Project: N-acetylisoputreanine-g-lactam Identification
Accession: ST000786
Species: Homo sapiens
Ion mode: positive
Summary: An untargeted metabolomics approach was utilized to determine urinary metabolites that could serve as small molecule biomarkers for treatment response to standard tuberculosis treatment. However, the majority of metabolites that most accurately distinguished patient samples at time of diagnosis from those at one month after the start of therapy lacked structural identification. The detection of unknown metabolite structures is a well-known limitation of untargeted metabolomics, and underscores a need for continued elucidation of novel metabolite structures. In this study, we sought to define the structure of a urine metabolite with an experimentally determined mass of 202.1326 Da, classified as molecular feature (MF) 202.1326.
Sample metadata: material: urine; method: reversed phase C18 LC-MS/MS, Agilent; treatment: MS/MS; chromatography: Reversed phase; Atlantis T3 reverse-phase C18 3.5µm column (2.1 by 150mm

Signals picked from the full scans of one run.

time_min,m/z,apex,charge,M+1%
1.12,163.978,2.6e3,-,-
1.12,176.991,2.3e3,-,-
1.12,134.968,2.1e3,-,-
1.12,146.978,1.7e3,-,-
1.12,107.951,1.3e3,-,-
1.13,102.972,2.5e3,-,-
1.13,89.064,1.7e3,-,-
1.13,145.971,1.5e3,-,-
1.14,173.987,2.8e3,-,-
1.15,134.098,2.8e3,-,-
1.15,212.968,1.9e3,-,-
1.16,191.998,2.6e3,-,-
1.16,84.036,1.5e3,-,-
1.17,101.201,1.5e3,-,-
1.19,139.051,2.4e3,-,-
1.19,143.107,1.3e3,-,-
1.21,73.066,1.5e3,-,-
1.22,164.076,1.9e3,-,-
1.22,118.016,1.5e3,-,-
1.23,152.103,2.7e3,-,-
1.23,146.081,1.8e3,-,-
1.23,90.056,1.5e3,-,-
1.23,183.085,1.4e3,-,-
1.24,136.067,2.7e3,-,-
1.24,163.045,2.5e3,-,-
1.24,110.030,2.4e3,-,-
1.24,116.105,2.4e3,-,-
1.24,87.046,2.0e3,-,-
1.24,78.067,1.5e3,-,-
1.25,181.069,1.9e3,-,-
1.25,133.099,1.9e3,-,-
1.25,99.048,1.5e3,-,-
1.26,84.087,1.9e3,-,-
1.26,139.059,1.8e3,-,-
1.26,168.068,1.6e3,-,-
1.26,191.997,1.4e3,-,-
1.26,223.002,1.3e3,-,-
1.27,152.094,2.3e3,-,-
1.27,131.074,2.1e3,-,-
1.27,146.974,1.4e3,-,-
1.29,88.077,2.9e3,-,-
1.29,99.089,1.4e3,-,-
1.30,129.098,2.9e3,-,-
1.31,84.041,2.4e3,-,-
1.31,217.190,1.6e3,-,-
1.32,102.103,3.0e3,-,-
1.33,183.149,2.9e3,-,-
1.33,189.050,2.2e3,-,-
1.33,100.297,2.2e3,-,-
1.33,181.077,1.9e3,-,-
1.33,137.078,1.5e3,-,-
1.35,113.062,2.5e3,-,-
1.35,84.044,2.2e3,-,-
1.35,100.323,2.0e3,-,-
1.36,144.099,2.7e3,-,-
1.36,146.082,2.3e3,-,-
1.36,86.062,2.2e3,-,-
1.36,100.355,1.4e3,-,-
1.37,189.053,2.3e3,-,-
1.37,123.063,2.2e3,-,-
1.37,160.098,1.7e3,-,-
1.37,164.077,1.3e3,-,-
1.39,61.185,2.3e3,-,-
1.39,61.206,1.9e3,-,-
1.39,217.192,1.5e3,-,-
1.39,219.209,1.4e3,-,-
1.41,152.024,1.4e3,-,-
1.43,80.948,1.8e3,-,-
1.44,216.924,2.8e3,-,-
1.44,116.110,1.3e3,-,-
1.45,394.936,2.4e3,-,-
1.45,326.949,1.7e3,-,-
1.45,256.967,1.5e3,-,-
1.45,802.864,1.3e3,-,-
1.46,181.083,1.9e3,-,-
1.46,120.989,1.5e3,-,-
1.46,692.845,1.4e3,-,-
1.46,870.854,1.4e3,-,-
1.46,828.828,1.3e3,-,-
1.47,167.065,2.1e3,-,-
1.47,172.045,1.7e3,-,-
1.47,126.056,1.5e3,-,-
1.47,760.831,1.5e3,-,-
1.47,186.062,1.5e3,-,-
1.48,106.027,2.2e3,-,-
1.50,249.117,1.8e3,-,-
1.50,83.190,1.8e3,-,-
1.50,150.087,1.8e3,-,-
1.50,83.214,1.5e3,-,-
1.50,765.845,1.3e3,-,-
1.51,149.026,1.4e3,-,-
1.53,152.076,2.0e3,-,-
1.53,201.165,1.8e3,-,-
1.54,123.046,1.4e3,-,-
1.55,1044.820,2.4e3,-,-
1.55,1542.397,1.6e3,-,-
1.55,102.103,1.3e3,-,-
1.56,738.368,1.7e3,-,-
1.57,1202.461,2.7e3,-,-
1.57,137.059,2.3e3,-,-
1.57,1633.045,2.0e3,-,-
1.57,154.084,1.9e3,-,-
1.58,91.179,2.8e3,-,-
1.58,1689.693,1.9e3,-,-
1.58,608.886,1.6e3,-,-
1.60,1429.072,2.7e3,-,-
1.60,998.487,2.1e3,-,-
1.60,1112.806,2.1e3,-,-
1.60,1180.790,1.9e3,-,-
1.60,1282.278,1.8e3,-,-
1.61,1066.484,3.0e3,-,-
1.61,1542.383,2.6e3,-,-
1.61,1553.725,2.4e3,-,-
1.61,1536.450,1.9e3,-,-
1.61,1474.721,1.6e3,-,-
2.21,275.021,2.3e3,-,-
2.24,742.992,2.6e3,-,-
2.27,513.939,2.5e3,-,-
2.30,829.856,2.7e3,-,-
2.30,1156.876,2.4e3,-,-
2.33,571.925,2.6e3,-,-
2.33,1036.685,2.0e3,-,-
2.33,720.769,2.0e3,-,-
2.33,785.892,2.0e3,-,-
2.33,1145.770,1.8e3,-,-
2.33,1352.592,1.5e3,-,-
2.37,1232.640,3.0e3,-,-
2.37,1210.662,2.9e3,-,-
2.37,1330.617,2.3e3,-,-
2.37,242.934,1.9e3,-,-
2.37,1003.830,1.8e3,-,-
2.37,1450.573,1.7e3,-,-
2.37,451.969,1.6e3,-,-
2.37,100.232,1.5e3,-,-
2.37,310.916,1.5e3,-,-
2.37,789.857,1.4e3,-,-
2.40,121.202,2.3e3,-,-
2.40,348.861,1.9e3,-,-
2.40,1308.633,1.9e3,-,-
2.40,122.972,1.8e3,-,-
2.40,468.823,1.7e3,-,-
2.40,460.871,1.6e3,-,-
2.43,145.053,2.1e3,-,-
2.56,101.064,1.7e3,-,-
2.59,404.851,3.0e3,-,-
2.59,82.946,2.5e3,-,-
2.59,720.768,1.9e3,-,-
2.59,61.355,1.5e3,-,-
2.59,375.968,1.4e3,-,-
2.59,244.897,1.4e3,-,-
2.62,222.890,2.2e3,-,-
2.62,320.868,2.2e3,-,-
2.62,742.753,2.0e3,-,-
2.62,524.814,1.6e3,-,-
2.62,644.772,1.4e3,-,-
2.65,155.059,3.0e3,-,-
2.65,97.040,2.3e3,-,-
2.65,130.086,2.1e3,-,-
2.65,332.900,2.1e3,-,-
2.65,144.990,2.0e3,-,-
2.65,200.911,1.6e3,-,-
2.65,140.982,1.5e3,-,-
2.68,104.072,2.7e3,-,-
2.68,159.063,2.3e3,-,-
2.68,158.969,2.0e3,-,-
2.68,202.051,1.5e3,-,-
2.71,114.194,2.7e3,-,-
2.71,117.070,1.7e3,-,-
2.71,153.068,1.6e3,-,-
2.74,138.059,1.7e3,-,-
2.78,130.090,2.2e3,-,-
2.78,212.948,1.7e3,-,-
2.78,96.047,1.5e3,-,-
2.81,98.062,2.5e3,-,-
2.84,245.989,2.8e3,-,-
2.84,102.099,2.3e3,-,-
2.84,84.033,2.3e3,-,-
2.87,201.161,2.4e3,-,-
2.90,146.077,2.4e3,-,-
2.90,201.163,2.2e3,-,-
2.90,116.107,2.2e3,-,-
2.90,228.136,2.0e3,-,-
2.93,86.066,3.0e3,-,-
2.93,113.062,1.7e3,-,-
2.93,159.013,1.7e3,-,-
2.97,111.056,1.7e3,-,-
2.97,107.025,1.3e3,-,-
3.00,146.082,2.0e3,-,-
3.00,61.225,2.0e3,-,-
3.12,159.067,2.6e3,-,-
3.12,153.069,1.9e3,-,-
3.16,145.054,3.0e3,-,-
3.16,144.099,2.4e3,-,-
3.16,219.209,2.2e3,-,-
3.16,212.954,1.5e3,-,-
3.22,102.103,2.5e3,-,-
3.22,183.150,2.1e3,-,-
3.25,116.105,2.0e3,-,-
3.28,84.038,2.2e3,-,-
3.28,100.934,1.3e3,-,-
